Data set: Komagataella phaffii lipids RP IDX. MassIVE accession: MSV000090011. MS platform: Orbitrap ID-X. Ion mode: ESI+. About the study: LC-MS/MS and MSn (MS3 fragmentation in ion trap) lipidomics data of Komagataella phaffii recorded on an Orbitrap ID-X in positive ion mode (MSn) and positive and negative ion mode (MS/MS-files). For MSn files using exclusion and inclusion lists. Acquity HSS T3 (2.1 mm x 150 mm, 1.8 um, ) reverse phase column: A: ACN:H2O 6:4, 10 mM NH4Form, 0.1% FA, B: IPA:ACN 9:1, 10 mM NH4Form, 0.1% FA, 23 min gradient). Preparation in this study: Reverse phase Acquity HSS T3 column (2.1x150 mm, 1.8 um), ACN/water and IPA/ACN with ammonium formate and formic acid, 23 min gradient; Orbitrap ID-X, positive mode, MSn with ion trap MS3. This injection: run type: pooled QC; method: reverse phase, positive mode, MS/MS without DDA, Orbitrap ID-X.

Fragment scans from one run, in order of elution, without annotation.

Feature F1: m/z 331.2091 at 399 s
faint (up to 10%): [202.078]
moderate (10 to 30%): [87.049, 98.107]
intense (over 30%): [331.210, 80.948]

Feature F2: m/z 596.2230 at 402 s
faint (up to 10%): [134.022, 223.065, 213.826, 202.078]
moderate (10 to 30%): [371.102]
intense (over 30%): [519.140, 503.109, 299.062]

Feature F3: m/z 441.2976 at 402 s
moderate (10 to 30%): [202.078]
intense (over 30%): [441.295, 147.108, 147.095, 80.948, 161.040, 88.923]

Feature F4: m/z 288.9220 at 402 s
faint (up to 10%): [132.065, 202.078]
moderate (10 to 30%): [226.232]
intense (over 30%): [171.138, 220.934, 90.976]

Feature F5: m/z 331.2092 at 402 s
faint (up to 10%): [202.078]
moderate (10 to 30%): [290.197]
intense (over 30%): [331.210, 80.948]

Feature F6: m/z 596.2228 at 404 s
faint (up to 10%): [388.257, 87.088, 202.078]
moderate (10 to 30%): [575.565]
intense (over 30%): [519.140, 299.062, 503.109, 371.102]

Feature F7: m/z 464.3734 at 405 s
faint (up to 10%): [195.122, 240.906, 82.883, 202.078]
moderate (10 to 30%): [147.110, 147.098]
intense (over 30%): [447.405]

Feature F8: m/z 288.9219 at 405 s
faint (up to 10%): [90.970, 74.102, 202.078]
intense (over 30%): [171.138, 220.935, 90.976]

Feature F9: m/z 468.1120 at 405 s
faint (up to 10%): [312.135, 252.973, 202.078]
moderate (10 to 30%): [80.948, 367.065]
intense (over 30%): [468.112]

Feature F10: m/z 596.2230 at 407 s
faint (up to 10%): [202.078]
moderate (10 to 30%): [297.728, 396.125, 213.896]
intense (over 30%): [519.141, 503.108, 299.062, 371.102]

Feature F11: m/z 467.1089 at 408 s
moderate (10 to 30%): [202.078]
intense (over 30%): [80.947, 147.112, 241.807]

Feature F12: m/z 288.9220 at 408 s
faint (up to 10%): [102.121, 60.927, 202.078]
moderate (10 to 30%): [90.976, 147.117]
intense (over 30%): [171.138, 220.935]

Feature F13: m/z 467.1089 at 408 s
moderate (10 to 30%): [202.078]
intense (over 30%): [80.948, 395.362, 147.092, 147.105, 235.959, 133.931]

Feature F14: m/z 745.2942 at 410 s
faint (up to 10%): [440.142, 122.134, 202.078]
moderate (10 to 30%): [147.106]
intense (over 30%): [467.110]

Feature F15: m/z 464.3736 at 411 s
faint (up to 10%): [110.927, 202.078]
moderate (10 to 30%): [147.103, 195.124, 306.837, 348.231, 334.343, 147.116]
intense (over 30%): [447.406]

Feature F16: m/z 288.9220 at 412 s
faint (up to 10%): [76.077, 202.078]
moderate (10 to 30%): [200.044]
intense (over 30%): [171.138, 220.935, 90.976]

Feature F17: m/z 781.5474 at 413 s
faint (up to 10%): [124.999, 187.081, 86.096, 327.658, 277.231, 275.244]
moderate (10 to 30%): [185.076, 186.078]
intense (over 30%): [184.073]

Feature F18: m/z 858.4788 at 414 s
faint (up to 10%): [463.222, 618.458, 349.690, 147.107, 365.088, 371.109, 197.864, 186.945]
moderate (10 to 30%): [146.982, 800.524, 595.473]
intense (over 30%): [617.456, 741.449]

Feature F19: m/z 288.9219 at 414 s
faint (up to 10%): [202.078]
moderate (10 to 30%): [57.042]
intense (over 30%): [171.138, 220.935, 90.976]

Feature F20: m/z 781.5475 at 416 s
faint (up to 10%): [86.096, 187.081, 125.000]
moderate (10 to 30%): [185.076, 186.078]
intense (over 30%): [184.073]

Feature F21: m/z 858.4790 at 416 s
faint (up to 10%): [618.464, 147.111, 463.227, 736.324, 283.160, 147.097, 237.010, 386.652, 222.841, 127.056]
moderate (10 to 30%): [800.522, 595.475]
intense (over 30%): [617.456, 741.450, 146.982]

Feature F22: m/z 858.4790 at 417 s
faint (up to 10%): [741.438, 595.466, 800.527, 618.567, 644.578, 400.335, 401.032, 421.886, 147.101, 202.078]
moderate (10 to 30%): [742.451, 801.524, 596.478]
intense (over 30%): [618.459, 146.981, 617.454]

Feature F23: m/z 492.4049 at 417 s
faint (up to 10%): [202.078]
moderate (10 to 30%): [190.771, 69.031, 221.871, 318.681, 306.254]
intense (over 30%): [74.096, 147.107, 147.095, 316.066]

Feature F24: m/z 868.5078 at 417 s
faint (up to 10%): [147.105, 349.327, 124.898, 127.125, 98.001, 112.992, 202.078]
moderate (10 to 30%): [741.447, 595.472, 800.519, 227.202]
intense (over 30%): [617.455, 146.981]

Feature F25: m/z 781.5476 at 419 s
faint (up to 10%): [124.999, 86.096, 147.099, 187.081, 147.111]
moderate (10 to 30%): [186.078]
intense (over 30%): [184.073, 185.076]

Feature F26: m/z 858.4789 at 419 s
faint (up to 10%): [463.221, 147.107, 147.095, 226.090, 147.120, 115.869]
moderate (10 to 30%): [146.982, 800.522, 595.473]
intense (over 30%): [617.456, 741.449]

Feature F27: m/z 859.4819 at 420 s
faint (up to 10%): [821.929, 667.437, 800.523, 554.791, 437.530, 506.868, 152.107, 127.960, 202.078]
moderate (10 to 30%): [801.527, 596.475, 741.448, 595.472]
intense (over 30%): [618.459, 146.982, 742.451, 617.454]

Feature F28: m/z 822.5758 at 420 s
faint (up to 10%): [147.108, 147.096, 431.296, 505.155, 166.921, 502.134, 144.118, 171.978, 202.078]
moderate (10 to 30%): [185.077]
intense (over 30%): [184.073]

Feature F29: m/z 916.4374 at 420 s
faint (up to 10%): [858.491, 147.099, 801.523, 147.112, 800.353, 741.431, 780.463, 185.128, 454.420, 181.872, 206.004, 187.787, 202.078]
moderate (10 to 30%): [916.442]
intense (over 30%): [800.522]

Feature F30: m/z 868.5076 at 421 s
faint (up to 10%): [255.233, 551.332, 147.106, 227.199, 761.869, 620.913, 165.957, 130.129, 125.073, 103.025, 202.078]
moderate (10 to 30%): [741.448, 595.476, 800.520]
intense (over 30%): [617.456, 146.982]

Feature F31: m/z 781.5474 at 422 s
faint (up to 10%): [187.082, 86.096, 124.999, 468.722, 265.990, 284.357, 395.003, 184.034]
moderate (10 to 30%): [185.076, 186.078]
intense (over 30%): [184.073]

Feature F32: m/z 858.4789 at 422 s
faint (up to 10%): [147.107, 500.313, 617.342, 495.915, 289.834, 147.095, 617.543, 366.970, 344.981, 119.863]
moderate (10 to 30%): [800.521, 595.473]
intense (over 30%): [617.456, 146.982, 741.448]

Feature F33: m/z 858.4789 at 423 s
faint (up to 10%): [365.931, 305.289, 133.959, 111.152, 202.078]
moderate (10 to 30%): [742.453, 801.530, 596.481, 147.102]
intense (over 30%): [618.459, 146.982, 617.456]

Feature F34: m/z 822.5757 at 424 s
faint (up to 10%): [778.550, 146.965, 115.949, 202.078]
moderate (10 to 30%): [147.106]
intense (over 30%): [779.544]

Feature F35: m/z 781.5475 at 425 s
faint (up to 10%): [86.096, 187.081, 279.950, 479.806, 623.373, 147.110, 125.877]
moderate (10 to 30%): [185.077, 186.078]
intense (over 30%): [184.073]

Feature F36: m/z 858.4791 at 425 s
faint (up to 10%): [428.746, 163.050, 104.121, 202.078]
moderate (10 to 30%): [800.522, 595.474]
intense (over 30%): [617.455, 741.448, 146.981]

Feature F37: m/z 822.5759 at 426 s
faint (up to 10%): [184.074, 421.963, 463.406, 598.001, 307.262, 572.475, 141.874, 457.505, 198.883, 115.900, 96.990, 202.078]
moderate (10 to 30%): [147.104]
intense (over 30%): [778.540]

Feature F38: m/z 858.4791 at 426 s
faint (up to 10%): [107.092, 96.939, 202.078]
moderate (10 to 30%): [801.523, 147.099, 741.467, 209.818, 147.111, 596.471, 289.869, 373.780]
intense (over 30%): [618.459, 617.456, 146.982, 742.454]

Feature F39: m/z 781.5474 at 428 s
faint (up to 10%): [147.103, 357.072, 125.000, 431.987, 211.924, 162.141, 170.860, 147.115, 86.096]
moderate (10 to 30%): [185.077, 186.078]
intense (over 30%): [184.073]

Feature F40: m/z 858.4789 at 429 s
faint (up to 10%): [657.228, 147.115, 147.102, 837.416, 368.332, 151.130, 202.078]
moderate (10 to 30%): [595.472, 800.522]
intense (over 30%): [617.455, 741.448, 146.982]

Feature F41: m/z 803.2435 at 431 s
faint (up to 10%): [202.078]
moderate (10 to 30%): [332.180, 149.194]
intense (over 30%): [803.247]

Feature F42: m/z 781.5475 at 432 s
faint (up to 10%): [357.072, 147.106, 358.068, 356.071, 116.026, 108.122, 202.078]
moderate (10 to 30%): [186.078]
intense (over 30%): [184.073, 185.077]

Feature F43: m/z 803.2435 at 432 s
moderate (10 to 30%): [202.078]
intense (over 30%): [147.098, 421.716, 147.110, 96.000]

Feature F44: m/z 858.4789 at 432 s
faint (up to 10%): [642.574, 237.251, 680.171, 136.901, 114.025, 106.100, 202.078]
moderate (10 to 30%): [595.475, 800.519]
intense (over 30%): [617.454, 741.448, 146.981]

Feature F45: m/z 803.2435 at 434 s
moderate (10 to 30%): [202.078]
intense (over 30%): [147.103, 397.883, 349.854, 134.110, 281.314]

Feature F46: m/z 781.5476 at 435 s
faint (up to 10%): [361.027, 356.073, 359.066, 362.028, 270.165, 301.064, 355.075, 637.609, 299.063, 629.760, 287.008, 259.176, 630.316]
moderate (10 to 30%): [186.078, 357.069, 358.071]
intense (over 30%): [184.073, 185.076]

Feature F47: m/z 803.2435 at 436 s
moderate (10 to 30%): [202.078]
intense (over 30%): [591.369, 171.950, 220.867, 225.274, 181.084, 104.927]

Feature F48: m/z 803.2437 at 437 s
faint (up to 10%): [107.844, 102.963, 202.078]
moderate (10 to 30%): [147.112, 147.099, 693.158, 497.204]
intense (over 30%): [803.243]

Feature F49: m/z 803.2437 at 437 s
moderate (10 to 30%): [202.078]
intense (over 30%): [147.097, 421.779, 147.110, 127.995, 121.024]

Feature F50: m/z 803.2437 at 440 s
moderate (10 to 30%): [202.078]
intense (over 30%): [147.110, 147.098, 300.678, 398.432, 231.235, 238.204, 109.967, 113.966]

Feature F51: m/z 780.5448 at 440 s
faint (up to 10%): [361.027, 186.077, 301.060, 358.069, 355.070, 356.073, 299.061, 287.007, 359.069, 362.027, 147.107, 363.025, 302.059, 359.025, 303.058]
moderate (10 to 30%): [185.077, 357.070]
intense (over 30%): [184.073]

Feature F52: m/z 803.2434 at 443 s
moderate (10 to 30%): [93.916, 202.078]
intense (over 30%): [803.254, 147.105, 389.942, 652.374, 147.092, 224.145, 134.827, 156.140, 171.182]

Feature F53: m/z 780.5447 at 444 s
faint (up to 10%): [357.069, 361.027, 358.067, 299.063, 86.096, 356.071, 279.035, 301.060, 508.404, 287.006, 114.021]
moderate (10 to 30%): [185.077, 186.078]
intense (over 30%): [184.073]

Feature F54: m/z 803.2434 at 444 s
moderate (10 to 30%): [202.078]
intense (over 30%): [505.954, 534.366, 418.952, 147.102, 225.107, 143.005, 128.923, 109.958]

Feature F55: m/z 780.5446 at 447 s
faint (up to 10%): [186.077, 147.099, 222.898, 362.327, 86.096, 219.911, 124.999, 141.167, 113.960, 94.985]
moderate (10 to 30%): [185.076]
intense (over 30%): [184.073]

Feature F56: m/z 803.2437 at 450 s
moderate (10 to 30%): [202.078]
intense (over 30%): [147.098, 147.109, 692.508, 220.059, 162.084, 97.910, 110.985]

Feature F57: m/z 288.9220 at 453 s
faint (up to 10%): [202.078]
moderate (10 to 30%): [90.977, 147.110, 60.904, 235.200]
intense (over 30%): [171.138, 220.935]

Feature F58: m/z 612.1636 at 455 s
faint (up to 10%): [89.120, 331.211, 281.051, 451.134, 165.019, 202.078]
moderate (10 to 30%): [373.082, 223.064, 612.171, 147.101, 147.113]
intense (over 30%): [297.083, 355.070, 299.062, 371.102]

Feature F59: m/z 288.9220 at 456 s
faint (up to 10%): [202.078]
moderate (10 to 30%): [147.095, 147.108, 147.121, 72.103, 144.130]
intense (over 30%): [171.138, 220.934, 90.976]

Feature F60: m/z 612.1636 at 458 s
faint (up to 10%): [505.089, 147.114, 135.012, 92.119, 354.731, 151.924, 291.727, 202.078]
moderate (10 to 30%): [223.064, 373.082, 595.139, 147.101]
intense (over 30%): [297.083, 355.070, 299.062, 371.103]

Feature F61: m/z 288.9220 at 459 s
faint (up to 10%): [203.091, 188.835, 260.150, 86.872, 202.078]
moderate (10 to 30%): [90.976, 147.107]
intense (over 30%): [171.138, 220.934]

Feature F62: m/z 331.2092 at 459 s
faint (up to 10%): [202.078]
moderate (10 to 30%): [147.107, 147.094, 182.879, 159.980]
intense (over 30%): [331.210, 80.947]

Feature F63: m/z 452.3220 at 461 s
faint (up to 10%): [202.075]
moderate (10 to 30%): [239.145, 163.131, 255.158, 217.104, 147.115, 147.101, 249.141, 138.851]
intense (over 30%): [317.191, 435.289, 145.120, 273.167]

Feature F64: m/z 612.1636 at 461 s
faint (up to 10%): [114.983, 149.903, 342.068, 202.074]
moderate (10 to 30%): [373.076, 223.060, 595.133, 147.101]
intense (over 30%): [297.078, 355.065, 299.058, 371.096]

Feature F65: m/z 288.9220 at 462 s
faint (up to 10%): [202.078]
intense (over 30%): [171.138, 220.934, 90.976]

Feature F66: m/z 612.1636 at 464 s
faint (up to 10%): [202.078]
moderate (10 to 30%): [223.064, 595.137, 147.108]
intense (over 30%): [297.083, 355.071, 371.102, 299.063, 373.082]

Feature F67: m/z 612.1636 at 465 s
moderate (10 to 30%): [202.078]
intense (over 30%): [297.082, 147.099, 147.112, 358.749, 294.780, 357.068, 384.178]

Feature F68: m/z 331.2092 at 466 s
faint (up to 10%): [202.078]
moderate (10 to 30%): [80.948, 181.169, 99.133]
intense (over 30%): [331.210]

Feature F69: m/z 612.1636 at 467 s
faint (up to 10%): [202.078]
moderate (10 to 30%): [595.129, 81.051]
intense (over 30%): [297.083, 355.069, 299.061, 147.103, 371.102, 316.983, 87.991]

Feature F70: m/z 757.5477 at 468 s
faint (up to 10%): [147.105, 348.662, 431.447, 125.994, 103.956, 86.096, 99.860]
moderate (10 to 30%): [186.078]
intense (over 30%): [184.073, 185.076]

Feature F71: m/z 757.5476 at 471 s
faint (up to 10%): [147.106, 86.096, 745.581, 147.118, 147.093, 243.230, 116.889]
moderate (10 to 30%): [185.076, 186.078]
intense (over 30%): [184.073]

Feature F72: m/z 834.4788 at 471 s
faint (up to 10%): [147.113, 407.890, 469.721, 214.264, 179.197, 104.130, 90.023, 90.030, 202.078]
moderate (10 to 30%): [571.472, 147.100]
intense (over 30%): [593.455, 717.448, 146.982, 776.526]

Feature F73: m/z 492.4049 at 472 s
moderate (10 to 30%): [202.078]
intense (over 30%): [74.096, 147.102, 460.449, 411.287, 433.178, 129.999]

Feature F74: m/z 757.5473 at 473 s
faint (up to 10%): [147.100, 187.081, 242.722, 194.216, 147.027, 125.000, 115.144, 86.096, 88.878, 202.078]
moderate (10 to 30%): [186.078]
intense (over 30%): [184.073, 185.076]
